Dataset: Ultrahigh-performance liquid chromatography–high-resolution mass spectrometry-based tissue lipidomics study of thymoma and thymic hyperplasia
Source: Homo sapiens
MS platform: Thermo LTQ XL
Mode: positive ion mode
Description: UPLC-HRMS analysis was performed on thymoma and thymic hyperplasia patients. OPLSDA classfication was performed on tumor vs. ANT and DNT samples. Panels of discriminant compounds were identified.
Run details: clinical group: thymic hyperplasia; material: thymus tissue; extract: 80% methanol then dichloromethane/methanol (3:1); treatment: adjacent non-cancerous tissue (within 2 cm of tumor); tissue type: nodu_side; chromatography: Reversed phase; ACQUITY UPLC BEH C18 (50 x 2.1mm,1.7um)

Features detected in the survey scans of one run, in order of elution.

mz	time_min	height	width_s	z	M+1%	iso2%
167.012	9.51	7.4e3	19	-	-	-
902.566	9.53	3.8e4	21	1	45	-
196.805	9.53	3.3e4	11	-	-	-
798.088	9.53	2.2e4	15	-	-	-
786.924	9.53	2.0e4	17	1	49	-
787.769	9.53	1.8e4	14	-	-	-
786.983	9.53	1.7e4	9	1	67	-
825.555	9.53	1.4e4	8	-	-	-
1190.882	9.53	1.4e4	11	2	74	-
786.162	9.53	1.4e4	13	1	63	35
198.694	9.53	1.2e4	12	-	-	-
787.867	9.53	1.2e4	14	-	-	-
787.859	9.53	1.2e4	21	3	78	-
789.269	9.53	1.1e4	13	-	-	-
789.109	9.53	1.1e4	10	3	99	-
789.068	9.53	1.0e4	14	3	80	-
618.194	9.53	1.0e4	4	-	-	-
787.043	9.53	9.9e3	14	3	132	-
787.221	9.53	9.6e3	6	-	-	-
785.932	9.53	9.3e3	10	3	167	-
788.068	9.53	9.0e3	8	-	-	-
789.504	9.53	8.4e3	15	-	-	-
788.266	9.53	8.3e3	8	-	-	-
786.037	9.53	7.9e3	9	-	-	-
789.155	9.53	7.4e3	7	3	135	-
786.659	9.54	9.7e4	10	1	53	16
787.659	9.54	4.7e4	12	1	33	-
786.832	9.54	2.6e4	14	1	62	45
786.247	9.54	1.4e4	16	-	-	-
786.967	9.54	1.2e4	15	2	130	-
786.049	9.54	1.1e4	15	-	-	-
789.017	9.54	9.4e3	10	2	86	-
788.757	9.54	9.2e3	15	-	-	-
788.081	9.54	8.2e3	14	-	-	-
786.807	9.56	2.7e4	17	1	48	-
788.572	9.56	2.5e4	12	-	-	-
786.934	9.56	1.5e4	19	-	-	-
786.175	9.56	1.1e4	5	1	75	-
789.144	9.56	8.2e3	9	-	-	-
785.963	9.56	7.4e3	8	-	-	-
786.498	9.57	6.3e4	17	1	44	15
786.271	9.57	1.4e4	18	-	-	-
786.215	9.57	1.3e4	15	1	67	-
789.316	9.57	7.9e3	8	-	-	-
786.372	9.59	2.2e4	16	1	51	-
198.692	9.59	1.6e4	16	-	-	-
786.785	9.59	1.6e4	9	-	-	-
786.989	9.59	9.8e3	11	-	-	-
787.822	9.59	9.3e3	12	-	-	-
792.667	9.59	7.6e3	17	-	-	-
780.605	9.59	7.6e3	5	-	-	-
786.523	9.60	9.8e4	20	1	45	-
786.691	9.60	7.4e4	17	1	50	20
788.676	9.60	2.1e4	6	-	-	-
786.323	9.60	1.9e4	7	2	51	-
788.717	9.60	1.8e4	8	-	-	-
787.429	9.60	1.7e4	5	-	-	-
794.751	9.60	1.3e4	23	-	-	-
429.317	9.60	1.2e4	10	-	-	-
786.238	9.60	1.1e4	16	-	-	-
786.111	9.60	1.0e4	11	-	-	-
875.575	9.60	9.3e3	21	-	-	-
618.215	9.60	8.8e3	13	-	-	-
750.587	9.63	2.0e4	16	-	-	-
768.512	9.63	1.7e4	18	-	-	-
789.003	9.63	8.1e3	24	-	-	-
787.497	9.65	1.8e4	8	-	-	-
787.750	9.65	1.6e4	22	-	-	-
786.855	9.65	1.3e4	8	2	74	-
786.455	9.66	3.0e4	9	-	-	-
746.624	9.66	1.7e4	15	-	-	-
198.687	9.66	1.5e4	8	-	-	-
126.054	9.66	9.5e3	15	-	-	-
577.481	9.66	8.8e3	18	1	51	-
965.967	9.66	7.9e3	4	-	-	-
198.696	9.68	1.2e4	6	-	-	-
751.604	9.69	3.2e4	13	1	25	-
540.533	9.71	2.1e4	13	1	33	-
787.538	9.71	1.9e4	6	-	-	-
786.789	9.71	9.3e3	5	-	-	-
577.492	9.71	9.2e3	15	-	-	-
786.922	9.71	7.8e3	6	-	-	-
795.569	9.72	6.8e4	16	1	26	-
745.620	9.72	3.6e4	18	-	-	-
728.602	9.72	1.7e4	12	1	48	-
566.550	9.72	1.6e4	19	-	-	-
788.558	9.72	1.2e4	8	-	-	-
192.141	9.72	9.4e3	12	-	-	-
750.601	9.74	7.3e4	14	-	-	-
824.612	9.74	2.0e4	21	-	-	-
769.535	9.74	1.5e4	15	-	-	-
627.504	9.74	1.2e4	7	-	-	-
658.538	9.75	1.5e4	15	-	-	-
768.618	9.75	1.3e4	16	1	46	-
768.483	9.75	1.2e4	12	-	-	-
884.519	9.75	1.0e4	19	1	62	-
856.525	9.75	9.4e3	15	-	-	-
660.554	9.75	7.4e3	12	1	59	-
752.557	9.77	8.1e3	16	-	-	-
768.634	9.77	8.0e3	14	-	-	-
820.618	9.79	4.6e4	15	1	49	-
196.798	9.79	1.4e4	4	-	-	-
758.605	9.80	3.7e4	17	1	48	-
786.666	9.80	1.7e4	7	-	-	-
686.570	9.80	8.7e3	14	1	50	-
791.534	9.80	8.3e3	16	-	-	-
825.616	9.82	9.9e3	27	-	-	-
712.585	9.82	8.1e3	15	1	56	-
684.554	9.83	1.1e4	17	-	-	-
783.635	9.83	8.9e3	25	-	-	-
777.618	9.85	5.3e4	14	1	23	5
882.603	9.85	3.5e4	13	1	47	-
644.596	9.85	1.4e4	12	1	50	-
611.609	9.85	8.5e3	32	-	-	-
784.583	9.87	3.0e4	14	1	48	-
786.568	9.87	1.9e4	12	-	-	-
822.634	9.88	3.4e4	22	1	57	14
826.629	9.88	2.2e4	16	1	53	-
708.510	9.88	1.8e4	25	-	-	-
132.101	9.90	9.4e4	66	-	-	-
118.086	9.91	9.5e4	51	-	-	-
709.513	9.93	7.6e3	28	-	-	-
772.584	9.96	2.3e4	17	-	-	-
117.138	9.98	2.4e4	24	-	-	-
130.158	9.98	1.7e4	22	-	-	-
640.622	9.98	8.7e3	15	1	40	-
764.541	10.00	7.4e3	18	-	-	-
100.111	10.02	1.3e4	18	-	-	-
773.587	10.02	1.0e4	19	-	-	-
718.572	10.05	2.5e4	17	1	37	-
812.539	10.10	1.8e4	14	-	-	-
552.533	10.10	1.0e4	18	1	31	-
770.568	10.11	4.5e4	15	1	45	-
616.576	10.11	1.1e4	18	-	-	-
684.233	10.11	8.6e3	9	-	-	-
684.170	10.11	7.8e3	13	1	55	-
712.233	10.13	3.9e4	14	1	47	32
132.101	10.15	8.8e4	17	-	-	-
812.577	10.15	2.5e4	15	1	47	15
812.660	10.15	2.0e4	20	1	67	-
812.569	10.15	9.3e3	9	-	-	-
684.225	10.15	8.2e3	13	-	-	-
744.521	10.16	2.0e4	18	-	-	-
661.633	10.16	9.6e3	12	1	38	-
744.585	10.18	2.2e4	19	1	42	-
835.665	10.18	2.1e4	16	-	-	-
790.614	10.18	8.9e3	19	1	42	-
790.627	10.18	8.5e3	21	1	50	-
522.595	10.18	7.4e3	17	1	49	-
744.512	10.20	2.0e4	5	1	27	-
790.518	10.20	1.6e4	14	1	49	-
790.492	10.20	9.5e3	14	-	-	-
744.621	10.20	9.4e3	17	-	-	-
767.537	10.20	8.6e3	13	-	-	-
791.599	10.20	8.2e3	13	-	-	-
604.501	10.20	8.1e3	15	-	-	-
744.611	10.20	7.5e3	14	-	-	-
877.546	10.21	2.6e4	26	-	-	-
813.541	10.21	7.6e3	50	-	-	-
785.652	10.23	3.7e4	14	1	46	-
860.519	10.23	1.5e4	24	-	-	-
812.556	10.23	1.4e4	18	-	-	-
836.667	10.23	1.1e4	18	-	-	-
834.595	10.23	1.0e4	13	-	-	-
812.683	10.23	7.9e3	10	-	-	-
605.530	10.24	8.7e3	22	-	-	-
813.662	10.24	8.3e3	6	-	-	-
605.523	10.26	9.3e3	15	-	-	-
198.691	10.26	8.2e3	20	-	-	-
816.572	10.28	7.1e4	49	-	-	-
766.534	10.28	1.4e4	21	-	-	-
196.800	10.28	1.3e4	12	-	-	-
835.614	10.29	2.3e4	45	-	-	-
603.510	10.29	1.6e4	14	1	48	71
878.549	10.29	1.2e4	27	-	-	-
605.498	10.29	8.8e3	7	1	58	-
838.629	10.31	5.3e4	26	-	-	-
791.588	10.31	9.5e3	26	-	-	-
800.614	10.32	7.5e4	20	1	49	-
790.536	10.32	2.0e4	32	1	45	-
812.583	10.32	2.0e4	10	1	45	-
744.525	10.32	1.9e4	10	1	47	-
790.526	10.32	1.8e4	21	1	50	-
744.591	10.32	1.2e4	8	-	-	-
118.086	10.34	9.1e4	26	-	-	-
817.575	10.34	3.1e4	46	-	-	-
790.590	10.34	2.0e4	23	1	39	-
603.497	10.34	1.4e4	17	-	-	-
196.801	10.34	1.3e4	4	-	-	-
839.632	10.36	2.7e4	28	1	30	-
790.497	10.37	7.9e3	17	-	-	-
824.613	10.39	4.5e4	15	1	46	12
802.630	10.42	5.8e4	18	1	51	12
118.086	10.44	8.8e4	5	1	4	-
771.636	10.45	5.1e4	18	1	45	12
864.644	10.47	1.1e4	20	-	-	-
818.577	10.47	8.3e3	46	-	-	-
829.676	10.49	2.2e4	23	1	55	16
720.621	10.49	9.7e3	16	1	47	-
747.570	10.49	8.6e3	6	-	-	-
746.642	10.50	1.5e4	20	1	43	-
606.526	10.50	8.4e3	17	-	-	-
747.577	10.50	7.7e3	15	-	-	-
720.611	10.56	1.3e4	7	-	-	-
804.571	10.56	9.9e3	39	1	50	-
778.572	10.57	1.6e4	15	1	50	-
842.588	10.57	1.4e4	30	1	52	-
196.804	10.57	1.1e4	19	-	-	-
768.585	10.57	8.1e3	18	1	36	-
662.570	10.59	2.1e4	14	-	-	-
746.584	10.59	1.6e4	13	1	57	-
746.649	10.59	8.2e3	18	-	-	-
746.549	10.61	9.5e3	7	-	-	-
634.538	10.62	1.7e4	14	1	39	-
754.573	10.64	7.5e4	14	1	40	8
734.569	10.66	6.6e4	16	1	40	-
822.635	10.66	5.8e4	18	1	38	11
746.556	10.66	1.2e4	8	-	-	-
780.588	10.66	1.1e4	16	1	55	18
663.573	10.66	8.5e3	16	1	25	-
132.101	10.67	9.2e4	43	-	-	-
118.086	10.67	9.0e4	19	-	-	-
612.554	10.71	3.9e4	15	1	28	8
480.307	10.71	1.5e4	17	1	27	-
688.586	10.72	4.5e4	15	1	42	9
660.554	10.72	3.5e4	14	1	40	-
584.523	10.74	1.8e4	13	1	29	-
502.291	10.76	2.6e4	15	-	-	-
811.664	10.76	1.3e4	17	1	43	-
686.570	10.76	1.0e4	19	-	-	-
429.404	10.81	7.4e4	76	-	-	-
714.601	10.81	1.3e4	17	1	57	-
516.424	10.81	1.1e4	68	-	-	-
430.407	10.86	1.2e4	81	-	-	-
168.123	10.86	9.1e3	43	-	-	-
460.267	10.86	8.4e3	55	-	-	-
118.086	10.88	9.7e4	5	-	-	-
174.160	10.88	7.2e4	38	-	-	-
848.649	10.88	2.0e4	17	1	63	-
730.595	10.92	1.2e4	13	-	-	-
145.169	10.95	6.3e4	41	-	-	-
752.556	10.99	2.4e4	31	1	50	-
134.986	10.99	7.4e3	22	-	-	-
324.216	11.02	2.4e4	39	-	-	-
125.107	11.02	2.1e4	73	-	-	-
302.305	11.02	1.0e4	77	-	-	-
702.541	11.02	8.9e3	38	-	-	-
550.554	11.04	8.2e4	13	1	28	6
595.612	11.04	2.1e4	15	1	32	-
103.122	11.04	1.5e4	64	-	-	-
250.956	11.06	3.4e4	73	-	-	-
103.130	11.06	1.8e4	63	-	-	-
139.122	11.06	1.0e4	49	-	-	-
167.012	11.06	7.4e3	81	-	-	-
623.617	11.08	2.1e4	16	1	35	-
100.111	11.08	1.9e4	57	-	-	-
437.344	11.08	1.3e4	63	-	-	-
798.635	11.09	2.2e4	23	1	44	-
578.560	11.09	9.7e3	22	1	45	-
274.274	11.11	3.2e4	76	-	-	-
622.611	11.11	3.0e4	15	-	-	-
358.367	11.11	2.1e4	72	-	-	-
530.345	11.11	1.5e4	67	-	-	-
267.982	11.11	9.7e3	46	-	-	-
145.169	11.13	7.2e4	44	-	-	-
436.341	11.13	6.2e4	62	-	-	-
732.552	11.13	3.2e4	15	1	43	-
847.686	11.13	8.3e3	17	1	77	24
196.800	11.13	7.6e3	20	-	-	-
118.086	11.15	9.5e4	27	-	-	-
221.060	11.15	9.6e3	59	-	-	-
174.160	11.16	7.3e4	30	-	-	-
141.113	11.18	1.2e4	22	-	-	-
144.101	11.18	1.1e4	77	-	-	-
772.579	11.18	8.6e3	7	-	-	-
782.566	11.18	7.5e3	19	-	-	-
615.493	11.24	2.0e4	14	1	28	-
724.606	11.24	1.2e4	17	1	48	-
116.106	11.25	1.1e4	66	-	-	-
478.291	11.27	3.0e4	15	1	22	-
631.467	11.27	7.7e3	16	1	35	-
111.091	11.32	3.3e4	70	-	-	-
138.054	11.32	8.4e3	72	-	-	-
115.122	11.34	4.1e4	81	-	-	-
544.455	11.34	7.9e3	63	-	-	-
330.336	11.36	2.7e4	70	-	-	-
130.158	11.36	2.3e4	69	-	-	-
104.106	11.36	1.9e4	55	-	-	-
688.605	11.40	8.2e3	19	-	-	-
114.091	11.40	7.9e3	20	-	-	-
705.560	11.41	7.8e3	21	-	-	-
118.086	11.43	9.0e4	11	-	-	-
641.509	11.43	1.3e4	15	-	-	-
734.603	11.43	1.0e4	17	-	-	-
117.138	11.45	3.0e4	78	-	-	-
704.556	11.47	2.2e4	19	-	-	-
503.491	11.47	1.3e4	16	-	-	-
567.580	11.47	1.2e4	19	1	41	-
754.574	11.50	5.0e4	14	1	36	10
504.512	11.50	1.5e4	19	1	41	-
195.122	11.50	1.4e4	61	-	-	-
824.648	11.52	1.1e4	17	1	39	21
529.506	11.52	1.0e4	16	1	43	-
762.566	11.57	2.2e4	8	-	-	-
729.560	11.57	7.5e3	22	-	-	-
780.587	11.59	1.8e4	14	1	49	-
763.627	11.59	1.1e4	13	-	-	-
762.663	11.62	1.3e4	14	1	53	-
762.529	11.62	1.1e4	12	1	38	-
763.567	11.62	8.3e3	13	-	-	-
759.584	11.62	8.1e3	8	-	-	-
762.676	11.62	8.0e3	11	-	-	-
878.565	11.62	7.7e3	8	1	43	-
759.566	11.62	7.5e3	16	-	-	-
728.557	11.64	1.9e4	35	-	-	-
611.606	11.64	1.8e4	12	1	39	-
759.687	11.64	8.1e3	6	-	-	-
566.549	11.66	6.5e4	15	1	30	5
132.101	11.67	9.0e4	27	-	-	-
784.582	11.67	1.3e4	17	-	-	-
760.595	11.67	1.1e4	15	1	50	-
781.617	11.67	1.1e4	18	-	-	-
829.596	11.69	1.9e4	14	-	-	-
762.651	11.69	1.2e4	11	-	-	-
762.578	11.71	2.9e4	15	1	37	-
762.704	11.71	7.9e3	6	-	-	-
759.672	11.72	2.5e4	18	-	-	-
759.604	11.72	2.4e4	14	1	58	-
762.568	11.72	2.3e4	10	1	55	-
759.594	11.72	1.2e4	8	-	-	-
759.701	11.72	1.1e4	18	1	44	-
762.551	11.72	1.1e4	15	-	-	-
762.536	11.74	1.0e4	20	-	-	-
811.641	11.75	3.0e4	8	-	-	-
760.665	11.75	1.4e4	23	-	-	-
762.555	11.75	7.5e3	8	-	-	-
762.638	11.77	5.2e4	11	1	26	-
864.644	11.77	2.0e4	22	1	50	19
760.604	11.77	1.5e4	16	-	-	-
797.602	11.77	9.0e3	10	-	-	-
790.596	11.77	8.5e3	7	-	-	-
198.691	11.77	7.9e3	8	-	-	-
788.545	11.79	2.3e4	14	1	55	-
788.461	11.79	1.2e4	9	1	48	-
811.753	11.79	9.4e3	20	-	-	-
789.529	11.79	7.8e3	6	-	-	-
788.567	11.80	2.9e4	11	-	-	-
811.618	11.80	1.8e4	13	-	-	-
788.527	11.80	1.6e4	18	1	51	-
788.715	11.80	1.5e4	15	1	62	-
811.574	11.80	9.4e3	10	-	-	-
788.723	11.82	2.0e4	14	1	48	-
789.516	11.82	1.0e4	9	-	-	-
811.770	11.82	9.9e3	12	-	-	-
788.806	11.82	9.8e3	12	1	35	-
788.421	11.82	8.0e3	13	2	58	-
788.774	11.82	7.8e3	21	1	54	-
811.583	11.82	7.5e3	27	-	-	-
788.448	11.83	9.6e3	11	3	99	-
811.560	11.83	9.0e3	15	-	-	-
196.800	11.85	1.6e4	4	-	-	-
197.156	11.85	1.5e4	23	-	-	-
198.693	11.85	1.0e4	12	-	-	-
273.493	11.85	9.9e3	10	-	-	-
788.515	11.87	1.8e4	13	1	55	-
833.646	11.87	1.8e4	20	-	-	-
788.731	11.87	1.3e4	22	1	44	-
882.631	11.87	1.1e4	25	-	-	-
794.764	11.87	7.7e3	29	-	-	-
810.595	11.88	3.1e4	19	1	61	27
759.681	11.88	1.3e4	13	-	-	-
904.581	11.88	1.3e4	23	1	53	-
283.741	11.88	1.3e4	35	-	-	-
202.919	11.88	9.1e3	23	-	-	-
812.734	11.88	8.8e3	13	-	-	-
788.858	11.88	7.4e3	20	-	-	-
838.628	11.90	4.6e4	21	1	53	16
812.702	11.91	2.2e4	15	1	25	-
812.630	11.91	1.8e4	24	1	25	-
759.615	11.91	1.6e4	5	-	-	-
834.649	11.91	1.1e4	16	-	-	-
198.695	11.91	9.9e3	8	-	-	-
788.641	11.93	7.7e4	24	1	50	-
789.597	11.93	4.9e4	11	-	-	-
789.591	11.93	3.9e4	22	-	-	-
811.708	11.93	3.5e4	17	1	48	16
811.594	11.93	1.6e4	20	1	51	-
811.735	11.93	1.6e4	19	-	-	-
196.799	11.93	1.5e4	15	-	-	-
799.637	11.95	8.9e3	19	1	35	-
786.682	11.95	8.3e3	18	-	-	-
593.567	11.95	8.2e3	18	-	-	-
881.628	11.96	2.0e4	22	-	-	-
807.631	11.96	9.0e3	17	1	43	-
788.546	11.98	2.6e4	9	-	-	-
788.561	11.98	2.4e4	7	-	-	-
734.604	11.98	1.5e4	20	1	46	20
785.703	11.98	8.2e3	20	-	-	-
788.706	12.01	1.1e4	12	-	-	-
811.616	12.01	8.7e3	10	-	-	-
